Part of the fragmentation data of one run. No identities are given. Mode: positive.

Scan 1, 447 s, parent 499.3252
mz[83.0833] = 23
mz[177.1136] = 18
mz[199.1489] = 25
mz[205.1742] = 27
mz[239.1658] = 28
mz[260.0735] = 19
mz[261.2585] = 35
mz[271.1068] = 18
mz[283.2656] = 104
mz[351.2416] = 43
mz[442.3134] = 21
mz[466.8831] = 24
mz[496.3159] = 23
mz[496.8165] = 20
mz[497.2024] = 22
mz[497.2576] = 26
mz[497.3683] = 44
mz[499.3230] = 999

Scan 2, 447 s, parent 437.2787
mz[87.0412] = 54
mz[98.9855] = 121
mz[109.1013] = 99
mz[133.0901] = 61
mz[135.0775] = 69
mz[155.0978] = 71
mz[157.1169] = 61
mz[199.1663] = 63
mz[207.1732] = 76
mz[239.2327] = 102
mz[283.2606] = 391
mz[315.2653] = 56
mz[377.2629] = 141
mz[379.3177] = 56
mz[426.8848] = 76
mz[435.2046] = 52
mz[435.2979] = 102
mz[437.2816] = 999

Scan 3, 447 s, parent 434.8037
mz[81.0700] = 203
mz[89.0569] = 210
mz[95.0876] = 181
mz[96.8927] = 203
mz[98.9822] = 861
mz[123.1218] = 181
mz[133.0772] = 188
mz[154.8974] = 195
mz[172.9949] = 181
mz[194.9893] = 188
mz[221.1514] = 253
mz[255.2333] = 767
mz[256.2341] = 521
mz[269.2443] = 290
mz[283.2344] = 217
mz[283.2619] = 999
mz[320.2985] = 195
mz[377.2609] = 528

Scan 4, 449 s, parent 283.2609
mz[97.0646] = 83
mz[121.1035] = 56
mz[163.1550] = 64
mz[191.1850] = 91
mz[212.1639] = 99
mz[247.2331] = 86
mz[259.8939] = 115
mz[266.2522] = 67
mz[281.2591] = 62
mz[283.2647] = 999

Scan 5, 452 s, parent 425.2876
mz[97.0299] = 21
mz[121.1033] = 29
mz[129.1041] = 21
mz[192.1857] = 46
mz[350.8478] = 26
mz[387.0292] = 21
mz[390.0533] = 23
mz[423.2625] = 37
mz[423.3362] = 21
mz[425.2888] = 999

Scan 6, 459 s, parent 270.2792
mz[88.0783] = 27
mz[102.9455] = 19
mz[120.0838] = 23
mz[136.1112] = 26
mz[153.1269] = 17
mz[270.2806] = 999

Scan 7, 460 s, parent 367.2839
mz[121.0992] = 85
mz[122.9876] = 85
mz[145.0044] = 88
mz[149.1318] = 68
mz[211.1299] = 77
mz[227.1649] = 153
mz[233.0990] = 79
mz[253.0282] = 65
mz[276.9378] = 82
mz[295.1477] = 79
mz[303.0208] = 82
mz[307.2323] = 71
mz[312.2917] = 79
mz[320.3401] = 99
mz[321.1713] = 74
mz[365.1806] = 65
mz[365.2943] = 65
mz[367.2807] = 999

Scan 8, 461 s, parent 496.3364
mz[89.0609] = 385
mz[99.0817] = 136
mz[102.0438] = 113
mz[133.0862] = 113
mz[155.0995] = 106
mz[175.1440] = 109
mz[210.1170] = 113
mz[226.0678] = 113
mz[283.2664] = 999
mz[323.2638] = 140
mz[334.3616] = 140
mz[374.7229] = 117
mz[377.7320] = 117
mz[404.7501] = 117
mz[438.3428] = 117
mz[477.3787] = 158
mz[485.3349] = 113
mz[494.5633] = 155

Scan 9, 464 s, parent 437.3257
mz[81.0695] = 37
mz[95.0877] = 59
mz[98.9581] = 67
mz[98.9855] = 368
mz[153.0610] = 36
mz[167.1293] = 51
mz[199.0168] = 37
mz[221.0608] = 36
mz[245.7242] = 34
mz[335.2045] = 28
mz[355.2289] = 37
mz[377.2723] = 28
mz[434.9190] = 36
mz[435.2739] = 42
mz[435.3528] = 26
mz[437.3219] = 999

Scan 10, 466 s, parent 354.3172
mz[86.1060] = 75
mz[113.0777] = 105
mz[114.0780] = 108
mz[123.1156] = 119
mz[127.0962] = 112
mz[139.0764] = 88
mz[247.2034] = 81
mz[272.1812] = 88
mz[313.2894] = 372
mz[320.3463] = 119
mz[326.8484] = 142
mz[329.2784] = 88
mz[331.3023] = 999
mz[332.3095] = 180
mz[333.2961] = 85
mz[342.3368] = 95
mz[349.3079] = 173
mz[354.3165] = 291

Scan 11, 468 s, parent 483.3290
mz[90.9830] = 38
mz[313.2744] = 36
mz[436.3699] = 32
mz[480.3360] = 34
mz[480.5838] = 33
mz[481.2592] = 41
mz[481.3511] = 999
mz[483.3329] = 175

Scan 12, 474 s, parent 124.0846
mz[123.0999] = 112
mz[124.0396] = 129
mz[124.0634] = 66
mz[124.0876] = 999

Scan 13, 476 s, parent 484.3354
mz[89.0617] = 143
mz[97.1053] = 166
mz[123.1133] = 147
mz[144.0762] = 166
mz[166.0924] = 347
mz[172.1398] = 285
mz[184.8599] = 162
mz[239.1503] = 171
mz[268.2584] = 133
mz[283.1656] = 143
mz[311.2954] = 999
mz[312.2944] = 290
mz[313.2910] = 157
mz[361.3005] = 138
mz[375.7229] = 157
mz[393.1974] = 133
mz[481.3591] = 143
mz[482.3493] = 162

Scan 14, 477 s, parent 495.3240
mz[89.0609] = 77
mz[98.9839] = 64
mz[133.0839] = 28
mz[155.1051] = 29
mz[177.1148] = 69
mz[184.8900] = 26
mz[221.1411] = 48
mz[243.1381] = 26
mz[252.1982] = 36
mz[265.1602] = 33
mz[267.2624] = 33
mz[282.2552] = 32
mz[309.2830] = 28
mz[311.2932] = 310
mz[312.2928] = 117
mz[425.2795] = 26
mz[493.3520] = 41
mz[495.3237] = 999

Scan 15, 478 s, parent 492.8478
mz[89.0620] = 162
mz[108.0450] = 111
mz[133.0841] = 119
mz[149.1001] = 129
mz[155.0903] = 137
mz[171.0031] = 147
mz[199.1324] = 155
mz[210.0981] = 115
mz[211.8393] = 101
mz[232.1287] = 137
mz[235.1801] = 108
mz[265.2521] = 108
mz[311.2944] = 999
mz[312.2982] = 388
mz[331.1641] = 122
mz[351.6989] = 101
mz[483.3535] = 115
mz[484.3154] = 244

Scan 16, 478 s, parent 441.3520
mz[88.0468] = 58
mz[97.1047] = 51
mz[166.0131] = 45
mz[213.0744] = 36
mz[266.1671] = 34
mz[278.9688] = 47
mz[315.1828] = 40
mz[376.2514] = 32
mz[427.2986] = 38
mz[438.3719] = 30
mz[439.4980] = 40
mz[441.3565] = 999

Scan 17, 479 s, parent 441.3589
mz[89.0578] = 431
mz[109.1015] = 603
mz[200.9562] = 396
mz[228.2111] = 517
mz[311.2980] = 517
mz[320.3025] = 413
mz[395.1833] = 293
mz[402.9837] = 362
mz[411.2830] = 310
mz[425.2811] = 344
mz[425.3314] = 413
mz[438.4904] = 327
mz[439.2570] = 775
mz[439.3256] = 379
mz[439.5083] = 999

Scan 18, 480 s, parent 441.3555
mz[95.0870] = 46
mz[127.1111] = 117
mz[188.9280] = 82
mz[267.2505] = 73
mz[270.9665] = 57
mz[311.2964] = 193
mz[338.3476] = 52
mz[341.0960] = 68
mz[424.2543] = 65
mz[434.2969] = 60
mz[438.5102] = 73
mz[441.3605] = 999

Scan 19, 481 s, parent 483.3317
mz[81.0680] = 24
mz[87.0459] = 42
mz[116.0798] = 36
mz[117.1051] = 32
mz[173.1532] = 28
mz[180.9783] = 24
mz[184.9181] = 32
mz[209.9944] = 36
mz[245.0386] = 31
mz[284.8147] = 29
mz[301.2738] = 27
mz[311.2931] = 78
mz[403.1623] = 36
mz[462.8810] = 46
mz[480.5470] = 64
mz[481.3181] = 43
mz[481.3395] = 49
mz[483.3279] = 999

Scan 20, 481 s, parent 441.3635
mz[183.1043] = 100
mz[199.1313] = 76
mz[203.1290] = 100
mz[224.0310] = 82
mz[268.2665] = 62
mz[283.1755] = 86
mz[311.2870] = 58
mz[352.2865] = 100
mz[410.1858] = 134
mz[417.2420] = 58
mz[438.4994] = 72
mz[439.2294] = 69
mz[439.3257] = 137
mz[441.3574] = 999

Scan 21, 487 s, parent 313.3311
mz[81.0717] = 74
mz[87.0458] = 157
mz[88.0760] = 167
mz[111.1107] = 74
mz[135.0982] = 67
mz[164.0786] = 128
mz[213.1629] = 90
mz[249.8441] = 58
mz[251.1545] = 58
mz[254.8651] = 61
mz[270.2762] = 71
mz[271.2780] = 87
mz[311.2940] = 999
mz[313.3335] = 578

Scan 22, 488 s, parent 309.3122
mz[175.0307] = 659
mz[189.1261] = 613
mz[201.1800] = 545
mz[232.7429] = 500
mz[277.1183] = 409
mz[292.2950] = 590
mz[309.3133] = 999

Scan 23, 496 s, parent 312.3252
mz[92.0605] = 83
mz[111.0585] = 45
mz[125.1326] = 74
mz[141.1618] = 70
mz[151.1103] = 36
mz[184.8896] = 38
mz[193.0293] = 70
mz[204.0186] = 72
mz[270.0430] = 77
mz[270.2317] = 103
mz[270.2778] = 130
mz[271.2774] = 67
mz[292.6906] = 61
mz[296.1142] = 38
mz[299.0899] = 50
mz[308.8946] = 40
mz[310.3047] = 119
mz[312.3298] = 999

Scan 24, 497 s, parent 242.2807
mz[85.1034] = 169
mz[86.1042] = 53
mz[242.2844] = 999

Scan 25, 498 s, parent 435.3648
mz[98.9844] = 999
mz[159.0901] = 68
mz[176.9882] = 116
mz[179.0034] = 63
mz[179.9979] = 66
mz[197.0106] = 139
mz[214.0121] = 68
mz[246.9929] = 51
mz[265.0845] = 81
mz[267.0839] = 83
mz[267.1736] = 78
mz[268.1550] = 56
mz[311.0989] = 106
mz[373.1348] = 63
mz[415.2611] = 48
mz[433.2006] = 99
mz[433.2987] = 124

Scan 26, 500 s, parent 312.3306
mz[103.0407] = 51
mz[107.0865] = 77
mz[109.0999] = 82
mz[116.1098] = 85
mz[127.1487] = 85
mz[139.1117] = 51
mz[146.0695] = 62
mz[153.0576] = 62
mz[157.0988] = 82
mz[218.8717] = 62
mz[219.8672] = 54
mz[226.0941] = 67
mz[312.3286] = 999

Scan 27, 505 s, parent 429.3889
mz[100.1190] = 112
mz[109.0807] = 75
mz[109.1015] = 999
mz[110.1124] = 115
mz[127.1134] = 64
mz[165.0879] = 59
mz[193.0813] = 64
mz[263.0914] = 83
mz[265.2615] = 83
mz[267.2756] = 112
mz[354.3286] = 59
mz[369.2556] = 59
mz[393.3639] = 99
mz[394.3809] = 155
mz[410.3479] = 72
mz[412.4012] = 91
mz[427.2082] = 80
mz[427.2984] = 562

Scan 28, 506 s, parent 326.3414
mz[173.1290] = 54
mz[223.1480] = 57
mz[243.8900] = 93
mz[284.2355] = 59
mz[284.2890] = 419
mz[284.8104] = 62
mz[285.2771] = 74
mz[285.2988] = 226
mz[286.2879] = 57
mz[286.9794] = 48
mz[310.3107] = 54
mz[320.1209] = 57
mz[324.2453] = 74
mz[324.3122] = 108
mz[326.3441] = 999

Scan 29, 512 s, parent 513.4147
mz[90.0637] = 33
mz[113.1217] = 27
mz[143.1060] = 38
mz[166.0842] = 33
mz[176.1340] = 53
mz[255.2691] = 47
mz[283.2626] = 28
mz[291.2124] = 31
mz[311.3024] = 33
mz[326.2054] = 37
mz[435.3623] = 28
mz[494.3071] = 28
mz[505.3413] = 32
mz[511.2976] = 35
mz[511.3618] = 579
mz[511.4774] = 38
mz[511.6907] = 34
mz[513.4155] = 999

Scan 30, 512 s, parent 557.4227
mz[85.0682] = 98
mz[117.0901] = 153
mz[130.0858] = 87
mz[175.0959] = 92
mz[175.1354] = 206
mz[183.1115] = 90
mz[190.9046] = 98
mz[215.1266] = 87
mz[219.2057] = 87
mz[221.1160] = 82
mz[252.0953] = 105
mz[286.2186] = 105
mz[383.3303] = 87
mz[439.8268] = 84
mz[513.0562] = 92
mz[515.3209] = 169
mz[554.4160] = 103
mz[555.3891] = 999

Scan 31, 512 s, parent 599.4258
mz[81.0298] = 343
mz[87.0449] = 999
mz[88.0479] = 343
mz[123.0415] = 294
mz[133.0909] = 441
mz[163.0974] = 343
mz[255.2303] = 294
mz[272.1985] = 294
mz[332.2178] = 294
mz[387.2353] = 255
mz[417.2375] = 294
mz[471.0558] = 304
mz[558.0136] = 264
mz[561.4332] = 323
mz[581.3214] = 284
mz[596.3866] = 294
mz[596.5096] = 588
mz[597.5135] = 597

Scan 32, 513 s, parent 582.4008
mz[99.0497] = 106
mz[108.0202] = 73
mz[115.0744] = 73
mz[133.0869] = 73
mz[181.9498] = 84
mz[185.1310] = 103
mz[229.1446] = 84
mz[271.1551] = 87
mz[289.2310] = 117
mz[291.9404] = 78
mz[313.2755] = 87
mz[458.2099] = 98
mz[561.3528] = 78
mz[579.3765] = 120
mz[579.4678] = 87
mz[579.7332] = 167
mz[580.0632] = 165
mz[582.4032] = 999

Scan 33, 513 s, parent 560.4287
mz[77.0638] = 75
mz[86.0613] = 94
mz[88.0683] = 83
mz[99.0814] = 88
mz[115.1149] = 114
mz[117.0900] = 303
mz[135.1175] = 68
mz[149.0947] = 77
mz[169.0467] = 92
mz[173.1512] = 226
mz[175.1328] = 206
mz[233.1769] = 193
mz[290.2086] = 70
mz[475.3176] = 70
mz[556.3818] = 79
mz[557.3765] = 83
mz[557.4366] = 999
mz[558.4423] = 500

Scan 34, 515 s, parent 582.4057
mz[81.0729] = 422
mz[88.0495] = 377
mz[157.1017] = 388
mz[173.1582] = 355
mz[183.1161] = 366
mz[185.1433] = 466
mz[215.1752] = 433
mz[282.2743] = 433
mz[291.2245] = 377
mz[342.8078] = 366
mz[352.9568] = 477
mz[369.2530] = 388
mz[501.1548] = 388
mz[540.8809] = 366
mz[557.9592] = 344
mz[558.0100] = 999
mz[561.4898] = 488
mz[580.4371] = 366

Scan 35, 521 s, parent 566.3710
mz[98.0627] = 94
mz[103.0677] = 116
mz[157.1282] = 102
mz[177.1725] = 105
mz[219.1539] = 88
mz[227.2020] = 340
mz[228.1973] = 85
mz[265.2574] = 102
mz[281.2781] = 91
mz[282.2837] = 272
mz[283.2622] = 97
mz[284.2891] = 88
mz[310.3114] = 380
mz[328.3401] = 102
mz[533.0302] = 91
mz[563.3885] = 187
mz[564.3826] = 88
mz[566.3730] = 999

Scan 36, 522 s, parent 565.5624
mz[99.0839] = 295
mz[107.0666] = 221
mz[147.1193] = 235
mz[171.1453] = 268
mz[175.1132] = 228
mz[203.1503] = 315
mz[206.1455] = 329
mz[213.0815] = 221
mz[227.1485] = 221
mz[227.2054] = 905
mz[256.1621] = 221
mz[271.1086] = 355
mz[282.2785] = 999
mz[299.3027] = 375
mz[308.2939] = 275
mz[310.3097] = 309
mz[312.3076] = 335
mz[565.5599] = 939

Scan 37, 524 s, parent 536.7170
mz[106.0661] = 105
mz[175.1319] = 296
mz[203.1260] = 76
mz[205.1105] = 100
mz[223.0674] = 135
mz[227.2005] = 135
mz[235.1927] = 76
mz[261.1653] = 70
mz[266.9978] = 82
mz[281.3007] = 179
mz[282.2794] = 999
mz[283.2861] = 214
mz[295.1715] = 94
mz[327.2103] = 108
mz[337.2293] = 76
mz[339.3258] = 229
mz[360.2438] = 100
mz[533.5100] = 103

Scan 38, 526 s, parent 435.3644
mz[85.1031] = 98
mz[98.9852] = 999
mz[100.9898] = 54
mz[116.9959] = 161
mz[140.9625] = 60
mz[152.1506] = 69
mz[164.9870] = 163
mz[196.9892] = 69
mz[197.0160] = 105
mz[198.0196] = 60
mz[214.9860] = 103
mz[229.0040] = 118
mz[230.9974] = 58
mz[247.0213] = 56
mz[283.0824] = 56
mz[432.9726] = 87
mz[433.2020] = 69
mz[433.2836] = 183

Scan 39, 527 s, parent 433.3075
mz[98.9852] = 999
mz[116.9940] = 146
mz[164.9891] = 191
mz[166.9872] = 94
mz[179.0007] = 249
mz[182.9986] = 112
mz[197.0097] = 216
mz[198.9925] = 118
mz[206.0946] = 121
mz[213.0081] = 131
mz[214.9864] = 152
mz[218.2033] = 97
mz[229.0035] = 155
mz[249.0768] = 91
mz[281.1017] = 100
mz[384.9348] = 103
mz[431.2924] = 134
mz[431.3518] = 240

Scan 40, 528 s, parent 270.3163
mz[85.1011] = 92
mz[167.0313] = 90
mz[230.2050] = 69
mz[242.1371] = 87
mz[270.3181] = 999

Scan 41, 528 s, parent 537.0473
mz[81.0316] = 175
mz[81.0753] = 130
mz[109.0988] = 98
mz[117.0898] = 403
mz[157.1086] = 148
mz[175.1488] = 98
mz[215.1407] = 104
mz[221.1251] = 95
mz[251.0502] = 148
mz[254.2569] = 98
mz[281.3066] = 92
mz[282.2809] = 999
mz[283.2831] = 270
mz[299.3099] = 208
mz[363.1739] = 110
mz[371.1134] = 148
mz[371.2417] = 133
mz[372.1029] = 110

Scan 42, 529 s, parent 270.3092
mz[125.9670] = 567
mz[126.1380] = 513
mz[191.1767] = 999
mz[214.2199] = 513

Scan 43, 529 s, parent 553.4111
mz[87.0444] = 100
mz[89.0637] = 103
mz[117.0921] = 139
mz[123.1184] = 81
mz[189.1623] = 81
mz[190.9023] = 105
mz[206.9344] = 85
mz[282.2840] = 161
mz[296.2597] = 88
mz[534.4829] = 81
mz[535.5180] = 78
mz[550.6253] = 137
mz[551.0256] = 95
mz[551.3461] = 83
mz[551.3867] = 213
mz[551.5139] = 264
mz[551.6989] = 144
mz[553.4117] = 999

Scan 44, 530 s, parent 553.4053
mz[87.0455] = 163
mz[109.1003] = 80
mz[115.0726] = 171
mz[166.0433] = 80
mz[175.1323] = 97
mz[186.1084] = 146
mz[190.9109] = 108
mz[191.8996] = 83
mz[282.2857] = 97
mz[313.2717] = 131
mz[367.2748] = 157
mz[381.3125] = 106
mz[386.7476] = 86
mz[550.2953] = 100
mz[551.3560] = 166
mz[551.5181] = 137
mz[551.6925] = 154
mz[553.4017] = 999

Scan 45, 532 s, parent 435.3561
mz[98.9850] = 999
mz[99.0186] = 44
mz[116.9950] = 114
mz[117.9963] = 58
mz[164.9650] = 49
mz[197.0022] = 41
mz[228.9982] = 130
mz[229.9951] = 41
mz[232.1795] = 53
mz[260.1548] = 46
mz[267.0756] = 43
mz[267.1702] = 95
mz[285.1828] = 49
mz[361.1227] = 39
mz[403.2377] = 51
mz[433.1096] = 55
mz[433.1767] = 73
mz[433.3101] = 107

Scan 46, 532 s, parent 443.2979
mz[101.0578] = 383
mz[109.1033] = 400
mz[121.1012] = 433
mz[137.1348] = 516
mz[139.0777] = 999
mz[151.0752] = 433
mz[155.0725] = 333
mz[157.1011] = 450
mz[176.1521] = 350
mz[225.0473] = 416
mz[235.1542] = 416
mz[341.1891] = 583
mz[359.0294] = 366
mz[399.2377] = 533
mz[402.3273] = 583
mz[429.0927] = 317
mz[441.2052] = 300
mz[441.3236] = 333

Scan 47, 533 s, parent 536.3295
mz[81.0363] = 73
mz[87.0502] = 108
mz[108.0867] = 80
mz[115.0739] = 80
mz[129.0753] = 83
mz[157.1209] = 80
mz[185.1540] = 70
mz[204.1569] = 103
mz[237.7510] = 78
mz[252.1733] = 83
mz[282.2780] = 999
mz[283.2802] = 68
mz[299.3211] = 153
mz[309.1107] = 85
mz[310.1097] = 75
mz[363.1771] = 65
mz[365.1686] = 391
mz[534.3266] = 83

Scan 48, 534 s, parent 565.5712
mz[117.0898] = 46
mz[186.1237] = 77
mz[265.2576] = 63
mz[281.2952] = 156
mz[282.2821] = 789
mz[283.2833] = 127
mz[284.2966] = 42
mz[299.3040] = 49
mz[300.3065] = 50
mz[309.3255] = 97
mz[310.3098] = 678
mz[311.3102] = 157
mz[327.3365] = 123
mz[389.2606] = 39
mz[545.3866] = 37
mz[562.3278] = 113
mz[563.3743] = 138
mz[565.5656] = 999

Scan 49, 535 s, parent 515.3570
mz[87.0463] = 77
mz[117.0897] = 69
mz[124.0432] = 69
mz[128.0688] = 59
mz[190.9030] = 128
mz[192.9051] = 61
mz[251.0488] = 72
mz[253.1262] = 77
mz[259.1480] = 72
mz[350.9898] = 61
mz[420.1461] = 93
mz[431.2194] = 85
mz[473.2468] = 61
mz[478.0405] = 96
mz[512.3780] = 77
mz[512.4959] = 80
mz[513.4050] = 72
mz[515.3601] = 999

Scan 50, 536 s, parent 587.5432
mz[80.9450] = 65
mz[125.9933] = 79
mz[131.9470] = 79
mz[162.0644] = 62
mz[193.1148] = 81
mz[201.1103] = 76
mz[223.9269] = 67
mz[244.9321] = 65
mz[263.2335] = 74
mz[269.9345] = 81
mz[289.2940] = 74
mz[310.3123] = 62
mz[332.9478] = 69
mz[340.2470] = 98
mz[558.0153] = 418
mz[559.0334] = 88
mz[584.4544] = 93
mz[587.5414] = 999

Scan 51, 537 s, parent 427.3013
mz[87.0456] = 84
mz[165.0890] = 191
mz[171.1369] = 72
mz[219.1270] = 84
mz[227.1605] = 70
mz[288.0047] = 93
mz[346.9559] = 67
mz[365.2067] = 96
mz[380.8233] = 67
mz[386.1743] = 67
mz[391.3091] = 70
mz[425.0706] = 55
mz[427.3072] = 999

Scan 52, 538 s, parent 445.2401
mz[81.0657] = 84
mz[83.0865] = 108
mz[93.0708] = 132
mz[99.0810] = 111
mz[119.0840] = 144
mz[139.0735] = 108
mz[149.1414] = 93
mz[159.0977] = 117
mz[165.0574] = 96
mz[181.0887] = 102
mz[199.1133] = 111
mz[238.1672] = 93
mz[399.2386] = 241
mz[425.3182] = 87
mz[442.3620] = 96
mz[443.2759] = 111
mz[443.3367] = 358
mz[445.2394] = 999

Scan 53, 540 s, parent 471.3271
mz[135.1196] = 98
mz[185.1556] = 88
mz[200.0526] = 65
mz[270.3153] = 91
mz[280.0037] = 108
mz[306.8307] = 95
mz[347.3890] = 95
mz[402.3314] = 69
mz[406.3376] = 65
mz[423.3333] = 72
mz[424.7556] = 75
mz[467.5404] = 101
mz[471.3307] = 999

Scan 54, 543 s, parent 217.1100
mz[144.0636] = 545
mz[155.0672] = 787
mz[165.0964] = 696
mz[174.1796] = 484
mz[198.1458] = 999

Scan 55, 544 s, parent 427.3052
mz[90.9756] = 85
mz[135.0764] = 72
mz[163.1152] = 44
mz[191.1503] = 56
mz[191.9033] = 54
mz[217.0894] = 56
mz[217.1227] = 72
mz[238.2836] = 74
mz[288.1429] = 46
mz[302.2793] = 41
mz[352.1875] = 72
mz[371.3713] = 41
mz[405.3403] = 72
mz[425.3058] = 72
mz[427.3022] = 999

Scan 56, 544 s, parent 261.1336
mz[259.1306] = 110
mz[261.1324] = 999

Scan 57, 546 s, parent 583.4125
mz[87.0456] = 461
mz[99.0813] = 897
mz[117.0899] = 666
mz[147.1170] = 628
mz[175.1410] = 615
mz[194.0942] = 436
mz[246.9190] = 935
mz[255.2258] = 756
mz[273.1824] = 487
mz[283.2912] = 563
mz[314.3046] = 563
mz[409.2890] = 615
mz[456.0099] = 436
mz[558.0208] = 807
mz[559.3523] = 717
mz[564.4100] = 500
mz[580.4020] = 999
mz[580.8987] = 897

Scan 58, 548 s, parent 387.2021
mz[129.0558] = 179
mz[177.1667] = 289
mz[199.1521] = 226
mz[247.0501] = 164
mz[283.1463] = 148
mz[323.3224] = 242
mz[330.0011] = 273
mz[339.0252] = 133
mz[341.1997] = 328
mz[351.3343] = 273
mz[385.2167] = 289
mz[385.2564] = 999
mz[385.2950] = 734

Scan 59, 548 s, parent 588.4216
mz[81.0393] = 275
mz[108.0869] = 275
mz[117.0920] = 574
mz[175.1319] = 259
mz[199.1467] = 236
mz[204.9708] = 228
mz[233.1794] = 244
mz[247.8958] = 385
mz[273.1842] = 228
mz[281.3073] = 267
mz[288.0070] = 236
mz[310.3087] = 244
mz[366.2859] = 291
mz[393.9697] = 259
mz[396.0868] = 252
mz[411.3875] = 322
mz[558.0222] = 629
mz[586.0436] = 999

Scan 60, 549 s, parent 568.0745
mz[117.0896] = 36
mz[281.2943] = 189
mz[282.2797] = 945
mz[283.2821] = 194
mz[299.3080] = 195
mz[309.3276] = 103
mz[310.3108] = 999
mz[311.3127] = 197
mz[327.3355] = 183
mz[328.3407] = 44
mz[565.5687] = 667
mz[566.5692] = 241

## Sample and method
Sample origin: Homo sapiens
MS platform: maXis
Study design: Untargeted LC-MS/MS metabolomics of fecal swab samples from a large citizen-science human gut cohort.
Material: feces
Clinical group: healthy
Extract: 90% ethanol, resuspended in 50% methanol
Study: AmericanGut3K dataset
